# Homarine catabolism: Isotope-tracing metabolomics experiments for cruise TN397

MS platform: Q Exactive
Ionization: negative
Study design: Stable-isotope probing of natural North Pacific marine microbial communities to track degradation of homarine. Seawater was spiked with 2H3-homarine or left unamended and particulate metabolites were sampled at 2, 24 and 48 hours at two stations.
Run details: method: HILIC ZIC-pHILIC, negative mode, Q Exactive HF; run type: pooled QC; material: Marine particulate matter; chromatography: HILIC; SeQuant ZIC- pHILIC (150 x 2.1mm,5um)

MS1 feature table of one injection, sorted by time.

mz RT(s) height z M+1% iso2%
162.0414 449 2.5e5 - - -
109.9409 449 4.8e4 - - -
89.0233 450 2.3e5 - - -
213.0737 450 8.2e4 - - -
114.9352 450 6.8e4 - - -
215.0095 450 5.3e4 - - -
150.0164 450 4.7e4 - - -
61.0049 451 1.2e5 - - -
337.9067 451 4.8e4 - - -
155.0011 452 5.3e4 - - -
172.9573 453 2.6e5 - - -
107.0369 453 7.9e4 - - -
164.0346 453 4.9e4 - - -
100.0029 454 6.4e4 - - -
248.7665 454 4.9e4 - - -
103.0390 454 4.4e4 - - -
155.0818 455 6.3e4 - - -
94.9307 455 4.7e4 - - -
115.0754 456 2.2e5 - - -
203.0823 456 9.4e4 - - -
96.9763 457 3.5e5 - - -
115.0057 457 4.4e4 - - -
237.9092 458 4.5e4 - - -
115.0503 459 5.1e4 - - -
227.0984 459 4.4e4 - - -
214.0806 461 9.3e4 - - -
137.0460 461 5.8e4 - - -
168.0495 463 1.4e5 - - -
235.9114 463 7.2e4 - - -
305.6797 463 5.4e4 - - -
94.9308 463 4.6e4 - - -
218.8960 464 5.4e4 - - -
123.5519 464 5.2e4 - - -
61.9982 466 1.6e5 - - -
76.0028 466 9.6e4 - - -
332.8595 466 7.4e4 - - -
180.0523 466 7.4e4 - - -
303.8868 467 2.4e5 - - -
189.0775 467 1.9e5 - - -
222.7646 467 6.0e4 - - -
158.8442 468 6.5e4 - - -
253.8837 468 6.2e4 - - -
141.0006 469 8.5e4 - - -
178.8436 470 1.7e5 - - -
162.8402 470 8.4e4 - - -
84.0079 471 2.3e5 - - -
61.0358 471 1.4e5 - - -
303.6816 471 1.4e5 - - -
184.8223 471 1.3e5 - - -
190.0729 471 1.1e5 - - -
164.0458 471 7.7e4 - - -
160.0621 471 7.5e4 - - -
99.0189 472 2.1e5 - - -
180.8264 472 1.4e5 - - -
108.0386 472 6.8e4 - - -
98.0349 472 6.7e4 - - -
127.0503 472 6.2e4 - - -
116.9275 472 6.1e4 - - -
80.9018 473 8.5e4 - - -
61.0430 473 8.5e4 - - -
78.9657 473 8.2e4 - - -
170.9963 473 5.3e4 - - -
80.9289 474 1.3e5 - - -
255.8820 474 8.4e4 - - -
218.8959 474 7.2e4 - - -
208.1101 474 1.6e5 - - -
63.9994 474 1.4e5 - - -
78.9306 474 1.3e5 - - -
95.9750 474 8.5e4 - - -
165.0776 474 7.9e4 - - -
303.8869 475 2.4e5 - - -
290.0071 475 7.9e4 - - -
138.0300 475 7.7e4 - - -
129.0548 475 5.5e4 - - -
130.0401 476 4.3e5 - - -
131.0354 476 4.3e5 - - -
89.0133 476 1.7e5 - - -
275.9242 476 1.2e5 - - -
119.0240 476 1.2e5 - - -
96.9106 476 5.3e4 - - -
120.0557 477 4.7e5 - - -
124.9904 477 2.6e5 - - -
90.0086 477 2.5e5 - - -
144.0559 477 1.5e5 - - -
292.0049 477 1.4e5 - - -
279.9200 477 1.3e5 - - -
187.0620 477 1.1e5 - - -
148.0621 477 5.1e4 - - -
197.9954 478 2.9e5 - - -
114.9352 478 6.9e4 - - -
120.0193 478 6.2e4 - - -
135.9701 478 5.6e4 - - -
195.9974 479 2.9e5 - - -
277.9223 479 2.3e5 - - -
61.0046 479 1.8e5 - - -
301.6835 479 1.1e5 - - -
80.9293 481 9.9e4 - - -
102.0549 482 2.2e5 - - -
115.0754 482 2.1e5 - - -
256.2365 482 9.1e4 - - -
